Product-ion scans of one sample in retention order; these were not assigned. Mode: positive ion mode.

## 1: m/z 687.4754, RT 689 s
1. (687.477 100)
2. (680.466 5)
3. (679.461 11)
4. (622.426 3)
5. (621.421 13)
6. (563.380 11)
7. (554.381 4)
8. (525.356 5)
9. (505.337 12)
10. (497.335 4)
11. (496.837 4)
12. (496.332 8)
13. (487.326 5)
14. (467.811 7)
15. (467.313 13)
16. (448.296 5)
17. (447.293 15)
18. (438.795 6)
19. (438.291 10)
20. (429.287 4)
21. (409.772 6)
22. (409.270 8)
23. (408.259 4)
24. (389.253 10)
25. (380.245 10)
26. (371.240 5)
27. (351.228 5)
28. (342.222 5)
29. (322.207 3)
30. (313.193 5)
31. (233.174 5)
32. (186.125 3)
33. (175.132 5)
34. (157.104 4)
35. (117.092 5)
36. (99.081 4)

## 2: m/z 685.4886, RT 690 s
1. (680.467 37)
2. (679.462 100)
3. (622.421 25)
4. (621.428 74)
5. (564.383 24)
6. (563.379 64)
7. (554.376 22)
8. (545.374 20)
9. (525.855 25)
10. (525.355 29)
11. (506.343 29)
12. (505.336 66)
13. (496.834 44)
14. (496.330 54)
15. (467.814 44)
16. (467.308 75)
17. (447.295 80)
18. (438.790 43)
19. (438.286 69)
20. (409.770 34)
21. (409.267 75)
22. (389.252 79)
23. (380.748 20)
24. (380.248 43)
25. (371.245 32)
26. (351.224 35)
27. (331.209 27)
28. (313.202 25)
29. (273.186 21)
30. (233.172 33)
31. (186.125 47)
32. (175.135 48)
33. (157.106 40)
34. (117.091 87)
35. (115.075 26)
36. (99.081 31)

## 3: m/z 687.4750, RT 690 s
1. (687.475 100)
2. (681.465 3)
3. (680.460 5)
4. (679.464 13)
5. (622.424 5)
6. (621.424 7)
7. (564.382 3)
8. (563.378 11)
9. (554.373 6)
10. (525.856 5)
11. (525.356 6)
12. (506.343 4)
13. (505.334 11)
14. (496.833 5)
15. (496.333 7)
16. (467.815 5)
17. (467.311 9)
18. (448.297 4)
19. (447.294 17)
20. (438.790 6)
21. (438.290 19)
22. (429.282 3)
23. (409.772 5)
24. (409.270 12)
25. (389.249 8)
26. (380.749 4)
27. (380.246 12)
28. (371.240 4)
29. (351.229 5)
30. (322.203 3)
31. (313.196 4)
32. (233.173 5)
33. (186.125 3)
34. (175.132 6)
35. (157.103 4)
36. (117.091 8)

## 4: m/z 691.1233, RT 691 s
1. (688.811 4)
2. (688.476 12)
3. (688.143 54)
4. (687.809 79)
5. (687.735 4)
6. (687.689 4)
7. (687.476 100)
8. (687.137 17)
9. (680.456 4)
10. (679.464 10)
11. (621.419 7)
12. (563.370 5)
13. (539.278 3)
14. (481.232 5)
15. (447.287 5)
16. (423.187 4)
17. (307.089 4)
18. (305.086 4)
19. (290.156 5)
20. (261.135 5)
21. (249.054 4)
22. (247.049 4)
23. (209.029 5)
24. (204.091 4)
25. (203.090 4)
26. (175.071 5)
27. (174.072 4)
28. (161.083 3)
29. (155.080 7)
30. (99.080 4)

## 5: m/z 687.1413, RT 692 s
1. (687.141 100)
2. (680.466 4)
3. (679.466 8)
4. (622.426 3)
5. (621.420 6)
6. (583.894 2)
7. (563.380 6)
8. (554.877 3)
9. (554.373 4)
10. (525.857 3)
11. (525.357 5)
12. (506.340 2)
13. (505.334 7)
14. (496.834 3)
15. (496.333 7)
16. (467.810 3)
17. (467.309 8)
18. (448.297 2)
19. (447.295 9)
20. (438.795 3)
21. (438.290 8)
22. (409.765 4)
23. (409.270 10)
24. (389.252 5)
25. (380.748 2)
26. (380.247 5)
27. (371.243 4)
28. (351.224 3)
29. (331.210 2)
30. (313.196 3)
31. (233.175 3)
32. (175.132 4)
33. (157.108 2)
34. (117.092 7)
35. (99.081 3)
36. (87.045 2)

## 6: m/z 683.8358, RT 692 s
1. (680.466 37)
2. (679.463 73)
3. (621.422 73)
4. (563.382 55)
5. (554.877 20)
6. (554.378 39)
7. (525.850 26)
8. (525.354 34)
9. (505.333 71)
10. (496.336 45)
11. (467.813 35)
12. (467.310 76)
13. (448.296 20)
14. (447.290 93)
15. (439.295 19)
16. (438.789 44)
17. (438.289 100)
18. (429.285 33)
19. (409.771 30)
20. (409.267 65)
21. (390.253 20)
22. (389.251 75)
23. (380.748 21)
24. (380.242 44)
25. (371.243 27)
26. (366.143 36)
27. (365.139 24)
28. (351.226 39)
29. (338.109 18)
30. (331.210 22)
31. (322.209 22)
32. (313.202 47)
33. (233.174 37)
34. (186.124 41)
35. (175.133 57)
36. (117.090 67)

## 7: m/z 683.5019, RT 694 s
1. (680.467 46)
2. (679.462 78)
3. (621.419 88)
4. (564.381 36)
5. (563.377 83)
6. (554.374 46)
7. (525.852 32)
8. (525.352 40)
9. (505.336 89)
10. (496.834 31)
11. (496.328 46)
12. (467.811 48)
13. (467.312 83)
14. (448.295 28)
15. (447.293 94)
16. (438.792 48)
17. (438.290 100)
18. (409.765 28)
19. (409.268 67)
20. (389.253 90)
21. (380.248 60)
22. (371.244 32)
23. (366.140 41)
24. (365.135 43)
25. (351.228 40)
26. (337.107 31)
27. (331.211 32)
28. (313.198 27)
29. (233.174 58)
30. (186.123 44)
31. (175.134 50)
32. (157.122 30)
33. (157.104 30)
34. (117.091 86)
35. (115.075 25)
36. (99.082 26)

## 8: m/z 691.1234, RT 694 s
1. (691.119 3)
2. (688.795 4)
3. (688.477 10)
4. (688.143 44)
5. (687.812 71)
6. (687.475 100)
7. (687.142 11)
8. (680.474 3)
9. (679.462 4)
10. (621.420 6)
11. (563.374 5)
12. (539.271 4)
13. (481.236 3)
14. (423.191 5)
15. (389.250 5)
16. (365.148 4)
17. (307.106 3)
18. (291.153 3)
19. (261.137 6)
20. (249.058 5)
21. (247.051 4)
22. (232.113 6)
23. (209.031 3)
24. (203.097 4)
25. (175.069 5)
26. (155.079 4)

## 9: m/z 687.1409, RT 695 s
1. (687.140 100)
2. (680.466 3)
3. (679.463 7)
4. (622.420 3)
5. (621.421 8)
6. (612.418 2)
7. (583.397 2)
8. (563.379 7)
9. (554.373 2)
10. (525.353 5)
11. (505.337 8)
12. (496.836 4)
13. (496.332 8)
14. (467.816 4)
15. (467.311 7)
16. (448.301 2)
17. (447.293 9)
18. (438.788 4)
19. (438.290 11)
20. (429.278 2)
21. (409.269 7)
22. (389.252 8)
23. (380.750 2)
24. (380.248 7)
25. (371.241 3)
26. (351.227 3)
27. (331.210 2)
28. (313.198 3)
29. (233.176 3)
30. (215.147 2)
31. (186.124 4)
32. (175.132 4)
33. (157.122 3)
34. (157.106 2)
35. (117.090 5)
36. (99.081 2)

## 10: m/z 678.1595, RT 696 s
1. (621.416 10)
2. (574.397 3)
3. (564.380 4)
4. (563.378 9)
5. (554.383 6)
6. (525.855 3)
7. (525.351 5)
8. (505.332 13)
9. (496.327 7)
10. (467.815 7)
11. (467.315 12)
12. (447.291 12)
13. (438.294 16)
14. (429.287 3)
15. (409.767 8)
16. (409.269 9)
17. (389.253 15)
18. (380.246 12)
19. (366.140 21)
20. (365.136 100)
21. (338.109 14)
22. (337.106 60)
23. (331.212 4)
24. (313.197 7)
25. (233.178 4)
26. (186.126 6)
27. (175.134 12)
28. (117.091 14)
29. (108.087 5)
30. (99.082 5)

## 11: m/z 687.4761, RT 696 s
1. (687.476 100)
2. (680.468 4)
3. (679.464 12)
4. (622.425 4)
5. (621.420 10)
6. (563.378 10)
7. (554.881 3)
8. (554.373 5)
9. (525.860 4)
10. (525.351 7)
11. (505.337 8)
12. (496.833 4)
13. (496.330 7)
14. (467.812 4)
15. (467.311 12)
16. (448.297 3)
17. (447.294 12)
18. (438.794 4)
19. (438.289 11)
20. (429.282 3)
21. (409.769 5)
22. (409.269 10)
23. (390.255 4)
24. (389.254 8)
25. (380.749 3)
26. (380.247 7)
27. (371.243 6)
28. (351.732 3)
29. (351.228 4)
30. (331.210 4)
31. (313.200 5)
32. (215.149 3)
33. (186.124 3)
34. (175.133 5)
35. (157.105 6)
36. (117.091 7)

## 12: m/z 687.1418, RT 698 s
1. (687.141 100)
2. (680.464 4)
3. (679.461 7)
4. (622.421 3)
5. (621.422 7)
6. (583.397 3)
7. (563.377 6)
8. (525.857 4)
9. (525.353 5)
10. (506.341 2)
11. (505.337 10)
12. (496.333 6)
13. (467.814 4)
14. (467.310 9)
15. (448.299 3)
16. (447.294 8)
17. (438.788 2)
18. (438.292 6)
19. (429.283 3)
20. (409.771 4)
21. (409.272 6)
22. (389.252 8)
23. (380.750 3)
24. (380.249 5)
25. (371.242 4)
26. (351.228 3)
27. (331.209 3)
28. (313.201 3)
29. (233.174 2)
30. (186.124 5)
31. (175.134 5)
32. (157.121 2)
33. (157.105 3)
34. (117.091 5)
35. (99.080 3)
36. (87.046 3)

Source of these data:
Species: Homo sapiens
Acquired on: maXis
Preparation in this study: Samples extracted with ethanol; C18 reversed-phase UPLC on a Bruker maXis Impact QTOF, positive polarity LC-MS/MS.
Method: C18 RP-UPLC maXis Impact positive mode
Material: oral cavity swab
Clinical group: healthy late preterm infant
MassIVE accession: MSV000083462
